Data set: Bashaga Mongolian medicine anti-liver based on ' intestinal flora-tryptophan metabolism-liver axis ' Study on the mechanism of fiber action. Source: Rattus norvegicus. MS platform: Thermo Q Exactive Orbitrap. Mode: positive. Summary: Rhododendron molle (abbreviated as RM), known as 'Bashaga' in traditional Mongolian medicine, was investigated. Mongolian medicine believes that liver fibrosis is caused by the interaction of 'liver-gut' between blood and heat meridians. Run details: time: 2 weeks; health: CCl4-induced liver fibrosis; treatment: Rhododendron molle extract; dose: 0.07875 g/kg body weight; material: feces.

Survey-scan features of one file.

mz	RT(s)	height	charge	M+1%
158.5229	199	6.6e5	-	-
181.5256	199	6.4e5	-	-
402.2336	199	6.4e5	-	-
306.1815	199	6.4e5	-	-
164.0707	199	5.8e5	-	-
498.2815	199	5.1e5	-	-
313.1625	199	3.9e5	-	-
330.2391	199	3.9e5	-	-
299.1272	199	3.8e5	-	-
311.1465	199	3.5e5	-	-
308.2434	199	3.5e5	-	-
236.1647	199	3.3e5	-	-
355.2229	199	3.2e5	-	-
433.2787	199	3.0e5	-	-
269.1374	199	2.9e5	-	-
304.1657	199	2.6e5	-	-
359.2291	199	2.4e5	-	-
261.1236	199	2.4e5	-	-
121.9583	199	1.8e5	-	-
461.2285	202	2.6e6	-	-
138.0551	202	1.7e6	-	-
303.0065	202	1.4e6	-	-
459.2125	202	1.4e6	-	-
158.0967	202	1.3e6	-	-
194.1179	202	1.2e6	-	-
344.0331	202	1.0e6	-	-
214.0864	202	8.7e5	-	-
207.1383	202	7.7e5	-	-
107.0735	202	7.4e5	-	-
170.0308	202	6.6e5	-	-
262.1189	202	6.5e5	-	-
248.1647	202	6.4e5	-	-
342.2025	202	6.4e5	-	-
375.1917	202	6.1e5	-	-
346.2632	202	5.9e5	-	-
518.8913	202	5.1e5	-	-
323.1966	202	4.2e5	-	-
106.0657	202	4.0e5	-	-
705.3488	202	4.0e5	-	-
316.2121	202	3.9e5	-	-
234.1337	202	3.8e5	-	-
268.1659	202	3.8e5	-	-
289.1549	202	3.6e5	-	-
289.1185	202	3.0e5	-	-
316.2232	202	3.0e5	-	-
482.2865	202	2.7e5	-	-
336.1917	202	2.4e5	-	-
233.1175	202	2.3e5	-	-
279.1704	204	1.3e6	-	-
114.0918	204	1.2e6	-	-
354.1452	204	8.5e5	-	-
225.1487	204	7.3e5	-	-
222.0763	204	5.2e5	-	-
172.1697	204	3.6e5	-	-
333.1335	206	1.1e6	-	-
131.1564	206	7.0e5	-	-
232.1910	206	5.1e5	-	-
267.1206	208	1.5e6	-	-
297.1124	208	4.9e5	-	-
315.1230	208	4.6e5	-	-
176.0709	208	3.2e5	-	-
283.1157	208	2.8e5	-	-
313.1189	208	2.0e5	-	-
336.2383	210	2.3e6	-	-
118.0655	210	2.2e6	-	-
196.0170	210	2.1e6	-	-
462.2887	210	1.6e6	-	-
604.3832	210	1.4e6	-	-
155.9908	210	7.7e5	-	-
150.0586	210	6.0e5	-	-
637.2870	210	5.2e5	-	-
111.9849	210	5.1e5	-	-
577.3348	210	4.9e5	-	-
153.9935	210	4.6e5	-	-
491.2999	210	4.3e5	-	-
153.0112	210	3.7e5	-	-
167.9821	210	2.9e5	-	-
195.1382	212	2.4e6	-	-
191.1069	212	1.9e6	1	13
209.1175	212	1.8e6	-	-
121.1015	212	1.7e6	-	-
213.1487	212	1.6e6	-	-
251.1643	212	1.0e6	-	-
515.1917	212	9.3e5	1	37
144.1749	212	8.8e5	-	-
250.1804	212	8.7e5	-	-
181.1225	212	8.3e5	-	-
417.1569	212	8.1e5	-	-
177.1277	212	7.4e5	-	-
150.0270	212	3.7e5	-	-
365.1237	212	3.3e5	-	-
367.2196	214	2.3e6	2	44
480.3035	214	2.2e6	2	50
717.4669	214	2.0e6	1	47
472.3170	214	1.9e6	2	44
415.7751	214	1.8e6	-	-
128.0498	214	1.4e6	-	-
411.2872	214	1.4e6	-	-
359.2330	214	1.3e6	2	28
830.5513	214	1.3e6	1	61
